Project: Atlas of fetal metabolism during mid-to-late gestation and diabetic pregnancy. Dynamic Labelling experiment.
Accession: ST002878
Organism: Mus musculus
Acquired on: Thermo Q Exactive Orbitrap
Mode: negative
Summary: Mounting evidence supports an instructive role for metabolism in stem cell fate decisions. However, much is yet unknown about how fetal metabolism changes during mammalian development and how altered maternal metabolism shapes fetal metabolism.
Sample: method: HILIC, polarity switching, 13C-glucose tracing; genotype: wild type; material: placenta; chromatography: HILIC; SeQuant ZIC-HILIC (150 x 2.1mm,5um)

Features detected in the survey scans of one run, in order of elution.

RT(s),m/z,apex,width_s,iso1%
739,420.853,1.3e4,123,-
739,411.033,1.2e4,13,-
739,243.095,1.2e4,13,-
739,319.898,1.2e4,143,-
739,208.105,1.2e4,13,-
739,368.882,9.3e3,82,-
739,125.059,7.9e3,38,-
739,193.071,7.8e3,27,-
743,334.895,1.4e5,126,-
743,377.981,6.0e4,123,-
743,171.959,3.9e4,370,-
743,194.938,3.1e4,512,-
743,156.954,2.6e4,126,-
743,292.890,2.0e4,126,-
743,433.947,1.1e4,99,-
746,268.923,5.5e4,123,-
746,483.945,2.7e4,110,-
746,258.902,1.9e4,164,-
746,209.089,1.7e4,120,-
746,434.853,9.0e3,59,-
746,305.214,8.5e3,86,-
746,274.924,7.7e3,55,-
749,276.931,1.8e4,408,-
749,476.817,1.3e4,86,-
749,120.995,1.3e4,116,-
749,316.891,1.3e4,120,-
749,589.909,1.2e4,96,-
749,229.934,1.0e4,119,-
749,116.024,9.5e3,27,-
749,382.863,9.2e3,17,-
749,297.916,7.6e3,20,-
749,461.158,7.6e3,48,-
753,376.859,3.5e4,102,-
753,234.944,1.3e4,106,-
753,184.936,8.7e3,76,-
753,342.872,8.4e3,52,-
756,134.984,9.8e3,68,-
756,286.889,8.9e3,24,-
756,315.884,8.8e3,61,-
760,216.050,2.1e5,17,-
760,386.006,1.6e5,17,-
760,172.060,1.0e5,17,-
760,110.023,9.0e4,17,-
760,407.988,8.6e4,17,-
760,111.007,8.2e4,17,-
760,146.044,5.7e4,17,-
760,159.526,5.7e4,13,-
760,208.933,3.8e4,54,-
760,286.911,1.8e4,30,-
760,154.049,1.5e4,37,-
760,276.900,1.5e4,110,-
760,379.049,1.4e4,24,-
760,310.901,8.6e3,79,-
763,336.897,2.4e4,20,-
763,210.930,1.7e4,47,-
763,136.039,1.0e4,191,-
763,335.899,8.4e3,89,-
773,440.104,4.3e4,27,-
773,412.991,2.8e4,33,-
773,144.044,2.8e4,671,-
773,406.018,2.4e4,33,-
773,393.002,2.3e4,33,-
773,488.981,2.2e4,30,-
773,546.068,1.8e4,26,-
773,145.122,1.4e4,784,-
773,255.039,1.1e4,40,-
773,221.081,8.7e3,133,-
776,203.055,1.6e5,30,8
776,265.056,1.2e5,23,-
776,115.919,1.1e5,98,-
776,459.140,1.0e5,17,-
776,230.074,9.9e4,20,-
776,419.148,9.8e4,17,-
776,353.176,8.3e4,17,-
776,251.061,8.3e4,23,-
776,525.112,7.0e4,20,-
776,300.054,7.0e4,23,-
776,223.087,6.6e4,23,-
776,146.094,6.4e4,20,-
776,287.038,6.3e4,23,-
776,356.184,6.1e4,30,-
776,181.058,5.8e4,30,-
776,269.072,5.8e4,20,-
776,143.081,5.5e4,30,-
776,334.140,4.4e4,23,-
776,307.028,4.3e4,27,-
776,374.132,4.2e4,23,-
776,141.065,3.4e4,30,-
776,477.106,3.1e4,20,-
776,433.143,3.0e4,17,-
776,263.079,3.0e4,27,-
776,188.034,2.9e4,704,-
776,455.125,2.9e4,17,-
776,199.068,2.9e4,27,-
776,329.158,2.8e4,20,-
776,475.114,2.7e4,17,-
776,457.018,2.4e4,23,-
776,480.096,2.3e4,30,-
776,541.085,2.3e4,17,-
776,693.198,2.2e4,13,-
776,267.035,2.1e4,20,-
776,435.122,2.0e4,17,-
776,301.064,1.9e4,20,-
776,186.112,1.8e4,680,-
776,381.201,1.7e4,327,-
776,389.022,1.5e4,20,-
776,116.919,1.3e4,40,-
776,246.056,1.2e4,43,-
776,363.038,1.1e4,20,-
776,561.088,9.8e3,13,-
776,173.092,9.4e3,20,-
776,264.159,8.8e3,43,-
776,280.263,8.6e3,99,-
776,144.065,8.1e3,209,-
780,357.025,2.0e5,27,10
780,327.030,4.7e4,27,-
780,372.999,4.7e4,30,-
780,134.893,3.6e4,50,-
780,565.104,3.5e4,20,-
780,337.184,3.3e4,33,-
780,205.076,3.1e4,20,-
780,225.082,2.3e4,20,-
780,482.971,1.8e4,27,-
780,448.988,1.7e4,23,-
780,340.046,1.5e4,23,-
780,136.890,1.4e4,47,-
780,313.165,1.4e4,23,-
780,379.040,1.3e4,13,-
780,504.953,1.3e4,23,-
780,309.020,1.3e4,13,-
780,329.051,1.3e4,20,-
780,349.012,1.2e4,20,-
780,581.078,1.2e4,17,-
780,386.180,1.1e4,169,-
780,163.047,1.1e4,17,-
780,560.948,1.0e4,13,-
780,582.930,1.0e4,17,-
780,479.000,1.0e4,13,-
780,208.096,1.0e4,133,-
780,235.180,1.0e4,209,-
780,281.149,9.6e3,53,-
780,417.178,9.4e3,20,-
780,331.046,9.4e3,23,-
780,105.054,9.4e3,126,-
780,124.990,7.8e3,37,-
783,397.017,8.8e4,37,-
783,126.054,4.7e4,56,-
783,631.075,2.1e4,20,-
783,165.063,1.4e4,23,-
783,341.056,1.3e4,20,-
783,185.963,9.3e3,133,-
783,583.070,9.1e3,17,-
783,183.101,8.5e3,166,-
783,122.031,8.2e3,85,-
786,462.989,5.4e4,37,-
786,478.963,2.1e4,33,-
786,432.994,1.5e4,30,-
786,544.945,8.5e3,26,-
790,229.079,5.7e4,43,-
790,502.982,2.6e4,40,-
790,210.084,2.2e4,43,-
790,250.035,8.2e3,37,-
793,194.090,5.2e4,43,-
793,234.920,1.7e4,297,-
793,568.952,1.4e4,17,-
793,518.955,1.1e4,17,-
793,180.925,8.4e3,47,-
796,125.059,9.3e3,217,-
796,118.931,8.9e3,50,-
800,347.986,1.1e4,181,-
800,220.917,9.8e3,20,-
803,233.923,2.7e4,343,-
803,166.060,2.5e4,169,-
803,238.928,1.1e4,17,-
803,253.905,8.7e3,13,-
803,346.054,7.9e3,17,-
806,155.945,6.4e4,370,-
806,137.023,9.9e3,340,-
806,214.072,9.3e3,33,-
806,184.061,8.5e3,43,-
810,232.923,1.5e5,380,-
810,341.190,8.9e4,23,-
810,156.943,3.9e4,394,-
810,337.026,2.8e4,26,-
810,231.062,2.0e4,17,-
810,350.042,1.2e4,17,-
810,363.172,1.1e4,13,-
810,172.991,1.1e4,127,-
810,220.886,1.0e4,30,-
810,528.951,9.0e3,20,-
813,156.076,1.8e5,23,6
813,173.956,9.8e4,347,13
813,341.041,9.0e4,23,-
813,407.013,7.8e4,26,-
813,391.178,7.7e4,17,-
813,174.100,6.5e4,26,-
813,174.953,6.1e4,360,-
813,293.062,5.8e4,23,-
813,384.190,5.3e4,23,-
813,413.160,5.0e4,17,-
813,279.067,4.9e4,23,-
813,317.023,4.6e4,23,-
813,362.146,4.4e4,23,-
813,284.070,3.5e4,23,-
813,315.044,3.4e4,26,-
813,238.890,3.4e4,13,-
813,497.142,3.3e4,17,-
813,447.005,3.3e4,26,-
813,211.059,3.2e4,23,-
813,258.081,3.2e4,17,-
813,251.051,2.4e4,23,-
813,519.124,2.3e4,17,-
813,422.987,2.3e4,26,-
813,251.093,2.2e4,17,-
813,357.015,2.2e4,23,-
813,257.085,2.1e4,20,-
813,94.982,1.8e4,43,-
813,194.032,1.7e4,17,-
813,377.018,1.7e4,17,-
813,490.092,1.6e4,26,-
813,407.047,1.5e4,17,-
813,367.020,1.5e4,23,-
813,132.078,1.4e4,17,-
813,222.096,1.3e4,17,-
813,197.956,1.2e4,532,-
813,329.070,1.2e4,17,-
816,385.031,3.6e4,26,-
816,173.095,3.3e4,23,-
816,384.128,3.2e4,23,-
816,512.976,2.2e4,26,-
816,173.097,2.0e4,20,-
816,485.024,2.0e4,13,-
816,424.120,1.7e4,17,-
816,173.093,1.5e4,17,-
816,390.034,1.2e4,20,-
816,131.076,1.1e4,17,-
816,461.158,8.7e3,67,-
816,218.051,8.6e3,13,-
820,284.023,1.0e4,23,-
820,253.085,9.8e3,70,-
820,221.081,9.6e3,20,-
823,260.128,1.1e4,297,-
823,150.000,8.9e3,241,-
823,132.029,8.1e3,33,-
823,126.029,7.7e3,20,-
826,122.034,3.4e4,114,-
826,253.905,1.2e4,63,-
826,175.023,7.8e3,33,-
826,97.028,6.8e3,26,-
829,166.060,2.9e4,57,-
829,312.171,1.9e4,830,-
829,166.045,1.8e4,107,-
829,166.956,1.7e4,431,-
829,236.104,1.7e4,739,-
829,294.178,1.6e4,768,-
829,222.926,1.4e4,26,-
829,426.857,1.3e4,167,-
829,439.965,1.2e4,20,-
829,240.888,1.1e4,148,-
829,236.920,1.1e4,151,-
829,124.990,1.1e4,36,-
829,220.917,1.0e4,104,-
829,274.924,8.8e3,27,-
829,139.936,8.6e3,70,-
829,141.054,7.6e3,23,-
833,220.935,4.0e4,611,-
833,209.089,2.8e4,37,-
833,156.954,2.7e4,284,-
833,343.895,2.0e4,151,-
833,221.153,1.9e4,516,-
833,199.006,1.7e4,695,-
833,210.079,1.7e4,50,-
833,207.138,9.4e3,40,-
833,145.982,8.8e3,53,-
836,310.876,5.9e4,234,-
836,144.974,5.5e4,50,-
836,235.120,5.1e4,417,-
836,237.931,3.9e4,97,-
836,184.966,3.5e4,397,-
836,440.858,2.3e4,70,-
836,260.928,2.3e4,244,-
836,96.987,1.5e4,618,-
836,219.939,1.1e4,461,-
836,292.191,9.9e3,107,-
836,272.921,9.8e3,27,-
836,220.886,9.0e3,60,-
836,144.101,9.0e3,161,-
836,244.874,8.9e3,50,-
839,294.902,1.2e5,227,-
839,400.866,6.1e4,128,-
839,350.869,3.7e4,191,-
839,416.840,2.2e4,97,-
839,234.932,1.5e4,675,-
839,282.910,1.4e4,174,-
839,319.898,1.3e4,271,-
839,196.927,1.1e4,217,-
839,506.829,1.0e4,40,-
839,280.881,9.6e3,93,-
843,268.923,4.7e4,257,-
843,321.010,1.8e4,211,-
843,370.870,1.5e4,144,-
843,258.902,1.4e4,181,-
843,116.933,8.3e3,23,-
846,277.923,4.5e4,248,-
846,238.928,1.3e4,124,-
846,262.918,1.0e4,101,-
846,359.869,8.7e3,30,-
846,206.910,8.0e3,46,-
846,176.928,7.8e3,70,-
849,312.913,5.4e4,231,-
849,377.981,5.0e4,274,-
849,166.047,1.0e4,63,-
849,297.916,7.8e3,20,-
849,259.920,7.3e3,30,-
853,417.974,3.2e4,211,-
853,360.886,2.1e4,267,-
853,523.937,1.1e4,151,-
853,260.879,8.0e3,50,-
856,334.895,1.1e5,194,-
856,304.900,2.1e4,148,-
856,483.945,2.0e4,194,-
856,293.898,1.2e4,128,-
856,250.035,1.0e4,174,-
856,433.947,1.0e4,154,-
856,359.890,9.6e3,111,-
856,281.149,7.7e3,43,-
859,105.054,8.7e3,154,-
859,221.081,8.0e3,37,-
859,279.905,7.6e3,30,-
859,456.827,7.1e3,20,-
863,201.087,1.7e4,23,-
863,229.934,9.7e3,151,-
866,244.165,4.3e4,23,-
866,355.096,8.8e3,80,-
866,128.070,8.8e3,97,-
870,209.101,1.2e5,23,-
870,192.074,4.5e4,23,-
870,170.092,4.3e4,23,-
870,315.065,3.8e4,23,-
870,355.057,2.1e4,20,-
870,166.046,1.8e4,140,-
870,421.029,1.8e4,20,-
870,188.116,1.5e4,13,-
870,293.083,1.2e4,13,-
870,212.092,7.4e3,47,-
873,249.093,4.3e4,23,-
873,122.034,3.9e4,47,-
873,205.158,8.6e3,138,-
873,184.061,7.5e3,24,-
873,176.045,7.1e3,17,-
876,281.107,1.0e4,23,-
876,136.935,8.4e3,20,-
876,417.178,7.7e3,27,-
880,286.911,1.1e4,64,-
880,239.870,9.0e3,85,-
880,71.012,7.6e3,44,-
880,116.923,6.6e3,16,-
883,134.893,2.6e4,67,-
883,208.933,2.2e4,64,-
883,246.056,1.2e4,57,-
883,589.909,8.7e3,78,-
883,310.901,7.8e3,64,-
886,296.907,7.7e3,27,-
886,138.909,7.1e3,50,-
886,228.088,6.4e3,37,-
890,420.853,1.4e4,227,-
890,274.880,1.3e4,158,-
890,210.930,1.1e4,54,-
890,246.897,1.1e4,57,-
890,286.889,1.0e4,50,-
890,180.925,1.0e4,50,-
893,136.890,9.2e3,33,-
893,398.871,7.8e3,57,-
893,116.931,6.9e3,48,-
893,235.133,6.1e3,20,-
896,327.984,1.3e4,297,-
896,499.919,8.0e3,17,-
903,326.186,1.9e4,686,-
903,582.781,7.3e3,27,-
906,94.983,1.6e4,64,-
906,358.879,1.2e4,261,-
906,236.869,9.6e3,91,-
906,215.055,8.0e3,68,-
906,458.806,7.8e3,24,-
906,116.933,7.6e3,68,-
906,264.159,7.3e3,37,-
910,380.861,1.1e4,191,-
910,242.872,1.0e4,102,-
910,160.891,9.4e3,175,-
910,279.905,8.6e3,44,-
910,87.055,8.3e3,57,-
910,155.081,8.0e3,41,-
910,297.916,8.0e3,55,-
913,166.045,1.6e4,31,-
913,235.180,9.0e3,13,-
913,159.892,9.0e3,81,-
917,258.920,3.9e4,699,-
917,350.859,1.6e4,125,-
917,542.789,1.5e4,332,-
917,257.924,1.3e4,457,-
